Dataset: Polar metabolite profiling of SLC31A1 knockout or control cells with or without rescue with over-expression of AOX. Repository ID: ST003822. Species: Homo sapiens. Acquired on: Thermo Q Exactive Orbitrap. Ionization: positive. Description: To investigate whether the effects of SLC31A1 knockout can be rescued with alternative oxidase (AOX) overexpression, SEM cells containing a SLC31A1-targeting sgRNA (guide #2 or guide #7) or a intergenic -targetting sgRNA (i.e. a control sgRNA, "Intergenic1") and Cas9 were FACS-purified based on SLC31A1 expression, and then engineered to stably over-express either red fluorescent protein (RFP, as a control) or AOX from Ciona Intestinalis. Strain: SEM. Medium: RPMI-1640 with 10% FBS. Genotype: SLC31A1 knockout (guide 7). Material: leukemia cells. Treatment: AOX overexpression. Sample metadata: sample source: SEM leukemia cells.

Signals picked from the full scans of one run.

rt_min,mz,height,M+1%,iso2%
4.57,148.060,3.8e6,7,-
4.62,101.071,9.8e5,-,-
4.64,89.996,5.5e5,-,-
4.69,166.086,4.5e6,10,-
4.69,201.087,1.5e6,11,-
4.72,176.113,6.8e6,-,-
4.72,129.105,3.7e6,-,-
4.72,120.081,1.7e6,8,-
4.72,83.060,9.7e5,-,-
4.72,175.110,5.2e5,-,-
4.76,101.071,6.9e5,-,-
4.76,88.076,5.7e5,-,-
4.79,202.071,8.0e5,10,-
4.86,89.997,7.5e5,-,-
4.89,414.004,5.4e7,17,8
4.89,809.973,1.5e7,37,24
4.89,544.033,5.9e5,21,-
4.89,130.159,5.2e5,11,-
4.91,120.081,9.4e5,-,-
4.91,378.967,8.0e5,15,-
5.01,220.118,2.5e6,-,-
5.01,173.092,2.5e6,9,-
5.16,132.102,5.0e6,-,-
5.23,814.929,1.6e6,35,23
5.26,192.087,1.3e6,9,-
5.26,144.982,7.2e5,-,-
5.28,353.115,6.1e5,16,-
5.28,454.054,4.9e5,20,-
5.30,247.092,5.8e5,12,-
5.33,431.092,2.4e6,20,4
5.33,415.097,1.6e6,20,4
5.33,438.059,5.9e5,17,-
5.35,301.048,3.0e6,12,5
5.38,148.060,2.8e6,-,-
5.43,166.097,7.0e6,8,-
5.43,167.081,1.7e6,-,-
5.43,137.071,5.1e5,-,-
5.50,204.123,2.2e6,10,-
5.50,263.076,2.0e6,12,3
5.50,245.065,9.1e5,13,-
5.50,204.087,8.4e5,-,-
5.50,283.038,6.9e5,14,-
5.60,262.092,5.1e5,13,-
5.65,118.086,1.9e7,6,-
5.65,231.097,3.1e6,10,-
5.72,132.102,1.4e7,8,1
5.72,139.119,8.4e6,-,-
5.72,86.096,3.7e6,6,-
5.72,92.110,1.6e6,-,-
5.75,120.066,1.2e7,-,-
5.82,102.055,1.3e7,-,-
5.87,148.060,9.6e5,-,-
5.92,90.055,5.1e5,-,-
5.94,119.082,8.2e5,-,-
5.99,188.071,2.2e6,12,-
5.99,143.082,1.4e6,7,-
5.99,138.076,4.9e5,-,-
6.02,203.103,1.4e7,9,11
6.04,102.055,2.5e7,5,1
6.06,548.011,8.0e5,23,-
6.09,156.072,8.8e6,-,-
6.09,150.058,3.9e6,7,6
6.09,138.049,2.8e6,-,-
6.09,133.032,1.7e6,7,4
6.09,83.060,1.2e6,-,-
6.14,102.055,2.4e7,-,-
6.14,119.082,1.1e6,4,-
6.16,159.076,8.9e5,6,-
6.19,184.108,4.3e6,9,-
6.19,214.071,9.9e5,10,-
6.21,141.066,1.0e6,6,-
6.24,232.081,1.3e6,11,-
6.34,102.055,1.5e7,-,-
6.38,809.973,1.1e6,31,20
6.43,418.960,1.3e6,14,-
6.43,351.009,5.8e5,13,-
6.43,286.139,4.3e5,-,-
6.53,134.081,1.6e6,6,-
6.66,202.119,1.5e6,9,-
6.68,166.097,4.4e6,9,-
6.68,158.154,8.2e5,10,-
6.73,84.044,7.5e5,-,-
6.73,203.139,5.6e5,11,-
6.76,120.066,3.1e7,5,1
6.76,247.109,5.5e5,11,-
6.83,88.112,8.1e5,-,-
6.83,219.098,5.5e5,-,-
6.83,165.051,4.9e5,-,-
6.85,245.077,1.9e6,11,-
6.88,257.077,1.4e7,12,1
6.88,222.097,5.0e6,9,2
6.88,167.082,2.5e6,-,-
6.88,358.123,1.0e6,17,-
6.88,124.063,9.5e5,8,-
6.88,139.050,8.7e5,6,-
6.88,130.050,6.0e5,-,-
6.88,259.092,4.7e5,-,-
6.90,303.081,1.5e6,11,11
6.90,276.071,1.3e6,11,29
6.90,157.061,8.6e5,-,-
